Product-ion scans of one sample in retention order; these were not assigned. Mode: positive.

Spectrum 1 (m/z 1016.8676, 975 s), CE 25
strong (>30%): 88.1130

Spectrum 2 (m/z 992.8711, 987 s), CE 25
strong (>30%): 88.1130
weak (<5%): 603.5401

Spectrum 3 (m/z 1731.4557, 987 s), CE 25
strong (>30%): 851.7131 901.7283
medium (5-30%): 645.4879 852.7166 902.7320 927.7445
weak (<5%): 100.1893 574.4951 575.5037 576.5087 577.5178 597.4875 599.5037 619.4728 623.5045 875.7133

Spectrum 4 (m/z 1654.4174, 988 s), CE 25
strong (>30%): 825.6977 851.7129
medium (5-30%): 549.4880 575.5034 597.4881
weak (<5%): 91.7414 94.6320 547.4742 548.4736 550.4936 551.4990 569.4554 571.4717 573.4901 576.5077 577.5132 595.4755 877.7296

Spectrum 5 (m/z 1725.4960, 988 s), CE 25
strong (>30%): 549.4902 573.4902 575.5058 577.5214
medium (5-30%): 81.0707 83.0866 95.0865 109.1022 201.1644 267.2122 313.2756 339.2909 547.4758 576.5098 578.5252 597.4895 601.5212 623.5045

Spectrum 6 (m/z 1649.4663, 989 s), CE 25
strong (>30%): 547.4745 549.4902 573.4900 575.5056
medium (5-30%): 81.0707 95.0864 109.1021 121.1019 123.1176 263.2381 301.5428 521.4548 523.4764 577.5203 601.5225
weak (<5%): 83.0866 97.1021 237.2219

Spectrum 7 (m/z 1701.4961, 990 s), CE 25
strong (>30%): 573.4901 575.5054 601.5217
medium (5-30%): 81.0708 95.0864 109.1020 263.2377 547.4747 549.4901 574.4937 576.5090 599.5063
weak (<5%): 83.0865 121.1020 123.1176 135.1176 237.2222 602.5245

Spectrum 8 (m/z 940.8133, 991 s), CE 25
strong (>30%): 264.2696
medium (5-30%): 88.1131 576.5106 612.6111
weak (<5%): 81.0707 86.0973 95.0863 390.3751 574.4937 575.5073 600.5063 602.5259

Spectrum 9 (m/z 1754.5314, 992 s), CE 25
strong (>30%): 575.5053 599.5059 601.5211
medium (5-30%): 81.0708 83.0864 95.0864 109.1020 121.1019 123.1175 135.1174 263.2379 573.4897 576.5089 577.5200 600.5092 602.5251 603.5369 881.7634

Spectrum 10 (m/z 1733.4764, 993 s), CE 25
strong (>30%): 877.7282 878.7310
medium (5-30%): 597.4879 621.4882 879.7338 903.7440 904.7483
weak (<5%): 97.5224 97.6338 575.5052 576.5085 595.4729 598.4918 599.5048 600.5099 622.4916 851.7147 852.7153

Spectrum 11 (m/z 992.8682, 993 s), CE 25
strong (>30%): 88.1130

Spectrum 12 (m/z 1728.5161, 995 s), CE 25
strong (>30%): 573.4903 575.5057 577.5215 599.5063
medium (5-30%): 81.0709 95.0864 109.1020 121.1019 135.1175 163.1489 243.2115 261.2225 313.2748 339.2906 574.4930 578.5255 600.5094 601.5213

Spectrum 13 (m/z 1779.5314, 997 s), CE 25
strong (>30%): 577.5216 578.5248 599.5065
medium (5-30%): 81.0709 95.0864 109.1021 121.1019 265.2528 313.2754 339.2914 573.4923 575.5057 601.5217 603.5370 623.5062 624.5113 625.5239 649.5223

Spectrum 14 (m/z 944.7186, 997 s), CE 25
strong (>30%): 88.1130 102.1286
medium (5-30%): 89.1162
weak (<5%): 944.7278

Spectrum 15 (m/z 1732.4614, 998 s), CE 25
strong (>30%): 877.7285
medium (5-30%): 575.5068 577.5220 587.5068 588.5089 589.5207 590.5229 599.5055 601.5196 602.5239 621.4894 851.7100 903.7454
weak (<5%): 97.5226 573.4891 576.5095 595.4720 603.5296

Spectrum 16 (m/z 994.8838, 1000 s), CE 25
strong (>30%): 88.1130

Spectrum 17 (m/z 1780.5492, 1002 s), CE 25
strong (>30%): 577.5211 625.5216
medium (5-30%): 81.0708 95.0864 109.1020 203.1803 269.2273 287.2379 313.2759 339.2906 551.5048 575.5054 578.5248 599.5062
weak (<5%): 83.0865 121.1019 133.1018 265.2532

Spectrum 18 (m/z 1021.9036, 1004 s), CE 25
strong (>30%): 88.1130
medium (5-30%): 89.1163 102.1285

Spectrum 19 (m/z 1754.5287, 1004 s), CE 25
strong (>30%): 551.5056 577.5215 599.5057
medium (5-30%): 81.0708 95.0864 109.1020 119.0862 121.1020 133.1019 203.1804 269.2273 287.2378 313.2751 339.2909 552.5104 575.5057 578.5242 625.5210

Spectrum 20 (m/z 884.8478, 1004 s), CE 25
strong (>30%): 262.2539 264.2695 610.5950
medium (5-30%): 287.2377 288.2417 577.5209 584.5787 612.6110 866.8360
weak (<5%): 81.0708 93.0707 95.0866 109.1020 121.1020 289.2458 390.3754 579.5273 580.5319

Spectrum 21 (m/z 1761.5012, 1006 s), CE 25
strong (>30%): 602.5251 603.5320 604.5397 879.7444 903.7438 929.7602
medium (5-30%): 81.0709 95.0863 575.5049 576.5089 577.5138 578.5232 601.5222 605.5439 647.5034 853.7287 904.7496 930.7611

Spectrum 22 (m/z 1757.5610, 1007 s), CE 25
strong (>30%): 575.5052 601.5211 603.5368
medium (5-30%): 81.0708 95.0864 263.2375 265.2534 339.2901 577.5210 578.5239
weak (<5%): 83.0864 97.1020 109.1020 121.1020 123.1176 135.1176 149.1331 576.5108

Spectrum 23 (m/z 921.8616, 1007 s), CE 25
strong (>30%): 88.1129
medium (5-30%): 89.1162
weak (<5%): 576.5103

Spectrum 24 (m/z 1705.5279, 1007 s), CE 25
strong (>30%): 575.5051 577.5208 601.5211
medium (5-30%): 81.0708 95.0864 265.2534 549.4897 576.5089 603.5367
weak (<5%): 83.0864 97.1020 109.1019 121.1019 239.2380 263.2377 551.5051 578.5242 602.5246

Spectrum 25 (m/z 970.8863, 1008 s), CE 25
strong (>30%): 88.1129

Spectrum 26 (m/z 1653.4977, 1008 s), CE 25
strong (>30%): 549.4896 551.5051 575.5052 577.5210
medium (5-30%): 81.0708 95.0863 109.1020 123.1174 239.2379 523.4738 550.4937 576.5084 578.5248 601.5207 603.5375
weak (<5%): 83.0864 97.1021 552.5082

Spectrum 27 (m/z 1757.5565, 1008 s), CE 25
strong (>30%): 575.5053 601.5211 603.5364
medium (5-30%): 81.0708 95.0864 263.2379 265.2534 577.5211 602.5253
weak (<5%): 83.0864 97.1020 109.1020 121.1019 123.1175 135.1175 339.2903 576.5090 604.5405

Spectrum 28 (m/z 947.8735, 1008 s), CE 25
strong (>30%): 88.1130
medium (5-30%): 89.1162

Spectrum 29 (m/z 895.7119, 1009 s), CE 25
strong (>30%): 88.1134 895.7173
medium (5-30%): 80.9581 110.9219 148.8327 150.0854 371.7983 577.5198

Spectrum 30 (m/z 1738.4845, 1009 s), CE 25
strong (>30%): 879.7436 880.7465
medium (5-30%): 597.4880 623.5040 881.7491
weak (<5%): 97.7464 97.8578 575.5054 576.5090 577.5185 578.5221 598.4919 599.5033 601.5214 602.5258 624.5077 905.7582 906.7639

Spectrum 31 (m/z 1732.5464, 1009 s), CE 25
strong (>30%): 575.5052 577.5208 601.5209
medium (5-30%): 81.0708 95.0864 109.1019 263.2379 265.2535 576.5090 578.5242 602.5245 603.5367
weak (<5%): 83.0864 97.1020 121.1019 123.1175 135.1174 239.2379

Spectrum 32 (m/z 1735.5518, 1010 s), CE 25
strong (>30%): 575.5055 576.5089 577.5161 578.5230 579.5275 601.5212 602.5245 603.5291
medium (5-30%): 81.0708 83.0864 95.0864 109.1019 123.1175 263.2379 265.2533 580.5306 604.5360 605.5438

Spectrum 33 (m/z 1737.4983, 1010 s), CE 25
strong (>30%): 879.7429
medium (5-30%): 597.4879 623.5035 880.7459
weak (<5%): 97.7457 575.5050 576.5087 577.5167 578.5210 599.5033 601.5214 602.5256 603.5295 853.7284 905.7589

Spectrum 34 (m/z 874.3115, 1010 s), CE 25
strong (>30%): 81.0707 91.0492 109.1019 144.8716 447.9619 452.3096 575.5080 577.5212 593.7330

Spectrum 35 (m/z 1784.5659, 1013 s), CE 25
strong (>30%): 577.5211 601.5214 603.5372 627.5372
medium (5-30%): 81.0708 95.0864 109.1020 121.1019 135.1174 265.2535 271.2429 289.2535 339.2908 575.5057 578.5250 599.5060 602.5251 628.5402

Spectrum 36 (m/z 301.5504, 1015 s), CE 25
strong (>30%): 198.5314 213.8038

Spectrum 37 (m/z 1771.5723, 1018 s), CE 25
strong (>30%): 577.5210 589.5209 603.5367 627.5368
medium (5-30%): 81.0707 95.0863 109.1019 121.1018 265.2535 313.2755 315.2692 339.2903 563.5050 575.5049 578.5250 591.5362 601.5208 653.5531

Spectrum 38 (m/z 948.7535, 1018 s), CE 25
strong (>30%): 102.1285
medium (5-30%): 103.1318 948.7531
weak (<5%): 85.1021 88.1129 603.5367 880.7486

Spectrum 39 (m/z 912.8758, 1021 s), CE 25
strong (>30%): 264.2694 612.6103
medium (5-30%): 262.2540 894.8661
weak (<5%): 390.3738 610.5937

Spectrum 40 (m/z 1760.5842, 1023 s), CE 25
strong (>30%): 577.5216 579.5371 603.5377
medium (5-30%): 81.0708 95.0864 203.1805 265.2533 269.2275 287.2378 313.2751 341.3067 575.5063 578.5237 599.5067 601.5228 604.5414 605.5534 627.5389

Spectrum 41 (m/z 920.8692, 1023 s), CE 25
strong (>30%): 88.1130

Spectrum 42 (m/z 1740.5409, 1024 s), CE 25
strong (>30%): 577.5211 578.5241 579.5272 603.5369 604.5400 605.5433 881.7591
medium (5-30%): 81.0708 83.0864 95.0864 97.1020 109.1019 265.2534 266.2568 580.5303 599.5034 606.5470
weak (<5%): 581.5325

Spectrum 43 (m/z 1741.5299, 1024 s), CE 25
strong (>30%): 881.7587
medium (5-30%): 577.5211 578.5243 579.5277 599.5036 603.5370 604.5403 605.5436 625.5192 882.7620
weak (<5%): 97.9698 580.5308 606.5469 907.7748

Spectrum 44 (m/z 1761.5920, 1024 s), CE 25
strong (>30%): 577.5210 603.5366
medium (5-30%): 265.2535 604.5402
weak (<5%): 81.0708 83.0864 95.0864 97.1020 109.1020 121.1019 135.1174 247.2431 339.2906 575.5058 578.5245 629.5533

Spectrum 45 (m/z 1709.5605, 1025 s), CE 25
strong (>30%): 577.5211 603.5370
medium (5-30%): 551.5055 578.5244
weak (<5%): 81.0698 83.0853 95.0864 109.1021 239.2380 265.2537 604.5409

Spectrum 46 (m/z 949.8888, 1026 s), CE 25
strong (>30%): 88.1130
medium (5-30%): 89.1162

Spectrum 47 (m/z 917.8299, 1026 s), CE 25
strong (>30%): 98.8997 172.1223 236.7466 551.4954 577.5167

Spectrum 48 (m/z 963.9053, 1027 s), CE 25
strong (>30%): 102.1286
medium (5-30%): 103.1319
weak (<5%): 104.1352

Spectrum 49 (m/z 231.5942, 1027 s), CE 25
strong (>30%): 83.0863 95.0867 107.0864 111.0813 133.1031 175.0972 189.1123 213.0771
medium (5-30%): 195.1902

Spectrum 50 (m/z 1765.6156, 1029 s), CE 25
strong (>30%): 577.5207 578.5247 579.5295 603.5364 604.5406 605.5464 606.5541
medium (5-30%): 81.0708 95.0865 576.5091 580.5354 601.5212 602.5250 629.5524 630.5568 631.5612 879.7429 907.7762

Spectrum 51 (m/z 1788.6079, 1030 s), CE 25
strong (>30%): 577.5217 603.5376 605.5535 629.5536
medium (5-30%): 81.0708 95.0865 109.1020 265.2532 289.2537 339.2910 575.5052 578.5251 579.5378 601.5221 604.5413 627.5383 631.5692 655.5703

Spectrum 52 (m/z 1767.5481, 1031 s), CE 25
strong (>30%): 881.7598 907.7754
medium (5-30%): 599.5042 625.5200 855.7446 882.7634 908.7791 933.7919 934.7948 959.8043
weak (<5%): 97.9705 100.8610 577.5220 603.5386 651.5360

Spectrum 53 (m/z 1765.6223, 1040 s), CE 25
strong (>30%): 577.5212 579.5370 605.5527 631.5688
medium (5-30%): 81.0708 83.0864 95.0864 97.1021 109.1020 265.2536 578.5248 603.5374
weak (<5%): 121.1020 135.1175 239.2381 551.5053 604.5406 606.5570

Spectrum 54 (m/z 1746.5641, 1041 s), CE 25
strong (>30%): 857.7596 858.7634 883.7752 884.7781 909.7909 910.7939
medium (5-30%): 579.5351 599.5036 601.5189 605.5526 606.5560 627.5349 628.5381 885.7815 911.7977
weak (<5%): 577.5210 600.5068 602.5220

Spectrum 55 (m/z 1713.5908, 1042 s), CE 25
strong (>30%): 551.5056 577.5216 579.5371 605.5533
medium (5-30%): 95.0864
weak (<5%): 81.0709 83.0864 85.1022 97.1021 109.1021 123.1176 239.2379 265.2536 267.2689 578.5248 603.5391

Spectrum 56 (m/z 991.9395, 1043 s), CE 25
strong (>30%): 102.1287
medium (5-30%): 103.1319
weak (<5%): 85.1020 88.1131 130.1599

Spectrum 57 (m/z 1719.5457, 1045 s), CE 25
strong (>30%): 857.7592 883.7744
medium (5-30%): 579.5366 601.5190 858.7632 882.7654 884.7778
weak (<5%): 95.3037 98.1941 573.4868 577.5208 599.5040 605.5530 627.5351 881.7607

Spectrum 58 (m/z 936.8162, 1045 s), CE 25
strong (>30%): 102.1286 936.8108
weak (<5%): 85.1022 88.1130 104.0869

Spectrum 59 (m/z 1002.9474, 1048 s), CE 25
strong (>30%): 102.1286
weak (<5%): 85.1021 88.1129

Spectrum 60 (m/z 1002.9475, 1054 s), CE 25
strong (>30%): 88.1130

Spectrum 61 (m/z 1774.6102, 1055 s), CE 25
strong (>30%): 885.7912 911.8068
medium (5-30%): 579.5342 580.5400 581.5436 607.5663 608.5717 609.5751 629.5516 634.5880
weak (<5%): 101.3088 577.5219 578.5242 601.5190 605.5547 606.5554 633.5851 635.5905

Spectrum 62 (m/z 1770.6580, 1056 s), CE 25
strong (>30%): 577.5215 579.5369 605.5533 607.5682 633.5844
medium (5-30%): 81.0708 83.0865 95.0864 97.1021 109.1020 580.5403 608.5720
weak (<5%): 85.1021 123.1176 239.2378 265.2534 267.2693 634.5890

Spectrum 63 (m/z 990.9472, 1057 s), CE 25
strong (>30%): 102.1286
weak (<5%): 85.1020

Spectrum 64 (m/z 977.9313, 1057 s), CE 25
strong (>30%): 88.1129
medium (5-30%): 89.1161

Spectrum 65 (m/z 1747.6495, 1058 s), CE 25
strong (>30%): 579.5367 580.5401 581.5432 607.5684 608.5719 609.5751
medium (5-30%): 81.0708 95.0864 109.1020 582.5463 610.5782 881.7572 882.7617 883.7731 884.7784 885.7907 886.7949
weak (<5%): 97.1021

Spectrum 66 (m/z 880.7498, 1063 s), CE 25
strong (>30%): 579.5367 607.5682
medium (5-30%): 95.0864 578.5248 580.5400 606.5557 880.7476
weak (<5%): 81.0708 83.0865 85.1021 97.1021 109.1020 123.1176 239.2378 267.2693 581.5450 605.5500

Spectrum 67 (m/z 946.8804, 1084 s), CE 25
strong (>30%): 88.1130
medium (5-30%): 601.5256 619.6110 647.6365 673.6526
weak (<5%): 83.0864 85.1021 95.0863 97.1018 102.1287 577.5171 645.6140

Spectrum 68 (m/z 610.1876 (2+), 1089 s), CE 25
strong (>30%): 355.0712
medium (5-30%): 91.0582 167.0565 239.0959 282.3166 283.3197 285.0107 299.0630 373.0822 415.0384 418.9969 521.5866 610.1870
weak (<5%): 149.0456 221.0840 341.2130 371.1020 489.0551

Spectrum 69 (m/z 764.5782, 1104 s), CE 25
strong (>30%): 102.1285
weak (<5%): 467.3736 491.3757 575.5077 623.5074

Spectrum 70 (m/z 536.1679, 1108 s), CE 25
strong (>30%): 299.0626
medium (5-30%): 149.0453 167.0560 223.0645 239.0949 281.0518 344.9772 359.0298 415.0383 503.1102
weak (<5%): 91.0581

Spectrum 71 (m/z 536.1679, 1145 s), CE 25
strong (>30%): 299.0627
medium (5-30%): 149.0457 167.0562 239.0951 281.0517 344.9778 359.0310 415.0385 503.1066
weak (<5%): 91.0582 223.0647 225.0433 230.0775 299.0232

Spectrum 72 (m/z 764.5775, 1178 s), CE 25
strong (>30%): 102.1286
weak (<5%): 575.5034

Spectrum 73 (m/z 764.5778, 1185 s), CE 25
strong (>30%): 102.1286
weak (<5%): 227.1139 491.3753

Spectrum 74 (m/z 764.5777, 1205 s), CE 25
strong (>30%): 102.1286
weak (<5%): 491.3729 623.5028

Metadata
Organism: Mus musculus
Mass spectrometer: Thermo Q Exactive Plus Orbitrap
Time: 16 weeks
Genotype: LBP overexpression knock-in (LBP KI/KI)
Material: liver
Method: positive mode, reversed phase C18
Treatment: high-fat diet
Sample: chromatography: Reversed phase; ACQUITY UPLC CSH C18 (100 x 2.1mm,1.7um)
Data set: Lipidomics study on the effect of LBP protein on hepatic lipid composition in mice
